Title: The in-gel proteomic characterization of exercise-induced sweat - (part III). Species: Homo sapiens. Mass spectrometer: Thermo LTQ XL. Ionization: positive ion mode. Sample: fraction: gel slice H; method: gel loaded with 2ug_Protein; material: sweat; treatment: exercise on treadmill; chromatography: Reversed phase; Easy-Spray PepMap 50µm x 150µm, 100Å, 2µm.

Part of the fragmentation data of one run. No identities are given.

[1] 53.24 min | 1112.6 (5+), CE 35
878.6: 24%, 932.7: 28%, 958.9: 64%, 1045.8: 25%, 1053.1: 36%, 1053.7: 30%, 1143.4: 35%, 1171.7: 77%, 1192.4: 25%, 1196.2: 34%, 1201.7: 75%, 1220.7: 51%, 1225.0: 100%, 1253.0: 31%, 1253.8: 30%, 1258.6: 29%, 1281.5: 26%, 1282.1: 44%, 1334.8: 24%, 1343.6: 43%, 1344.6: 34%, 1438.2: 52%

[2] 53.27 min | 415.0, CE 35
327.0: 100%, 344.8: 14%, 396.3: 6%, 397.2: 9%

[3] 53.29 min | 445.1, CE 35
341.0: 16%, 351.1: 7%, 386.0: 5%, 425.2: 5%, 426.2: 7%, 427.1: 26%, 429.1: 100%

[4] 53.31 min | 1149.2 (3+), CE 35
784.4: 41%, 1078.6: 42%, 1083.6: 27%, 1085.8: 31%, 1107.7: 42%, 1118.3: 27%, 1121.6: 48%, 1127.2: 100%, 1128.4: 35%, 1130.4: 33%, 1131.0: 96%, 1135.9: 48%, 1186.5: 29%, 1189.7: 61%, 1208.9: 68%, 1315.0: 39%, 1322.3: 29%, 1330.9: 70%, 1399.4: 28%, 1447.6: 34%, 1502.6: 30%, 1567.3: 50%

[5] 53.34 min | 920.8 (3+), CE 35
806.2: 17%, 827.2: 12%, 851.2: 10%, 874.6: 12%, 877.2: 20%, 887.4: 11%, 891.3: 11%, 894.4: 13%, 896.4: 19%, 900.2: 10%, 901.2: 18%, 902.4: 31%, 903.5: 10%, 906.8: 14%, 969.0: 10%, 979.8: 23%, 1047.2: 100%, 1120.9: 28%, 1178.2: 16%, 1242.0: 13%, 1250.3: 16%, 1361.8: 12%

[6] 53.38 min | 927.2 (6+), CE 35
714.7: 31%, 758.6: 55%, 762.3: 28%, 780.3: 72%, 836.7: 25%, 858.4: 35%, 900.4: 67%, 904.0: 66%, 911.2: 34%, 957.6: 32%, 968.5: 75%, 973.0: 33%, 1001.2: 29%, 1008.9: 38%, 1129.8: 31%, 1138.3: 51%, 1144.5: 69%, 1157.9: 64%, 1179.8: 38%, 1196.9: 65%, 1201.5: 100%, 1296.8: 31%

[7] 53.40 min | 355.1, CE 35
267.0: 100%, 285.0: 15%, 339.2: 4%

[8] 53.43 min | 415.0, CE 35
327.0: 100%, 344.9: 13%, 397.2: 12%

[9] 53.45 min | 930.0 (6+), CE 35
758.7: 57%, 896.6: 30%, 900.3: 50%, 907.0: 74%, 911.8: 37%, 912.6: 53%, 943.4: 53%, 960.9: 94%, 964.4: 98%, 972.6: 43%, 998.7: 31%, 1005.0: 46%, 1059.8: 42%, 1064.2: 40%, 1111.0: 34%, 1133.8: 90%, 1144.4: 75%, 1150.3: 39%, 1161.7: 43%, 1183.7: 57%, 1201.1: 89%, 1205.5: 100%

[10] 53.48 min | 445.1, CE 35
330.9: 5%, 341.1: 18%, 350.9: 5%, 408.9: 5%, 426.5: 5%, 427.3: 27%, 429.1: 100%

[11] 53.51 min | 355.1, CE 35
267.0: 100%, 285.0: 15%

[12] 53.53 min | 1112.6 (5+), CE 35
836.8: 26%, 932.7: 22%, 951.9: 27%, 953.9: 24%, 959.3: 58%, 1008.9: 26%, 1045.9: 32%, 1053.3: 61%, 1171.9: 51%, 1196.2: 46%, 1201.8: 61%, 1220.8: 39%, 1224.6: 28%, 1225.3: 100%, 1248.8: 31%, 1253.5: 50%, 1282.3: 38%, 1332.1: 25%, 1338.2: 36%, 1343.8: 34%, 1437.9: 29%, 1438.6: 30%
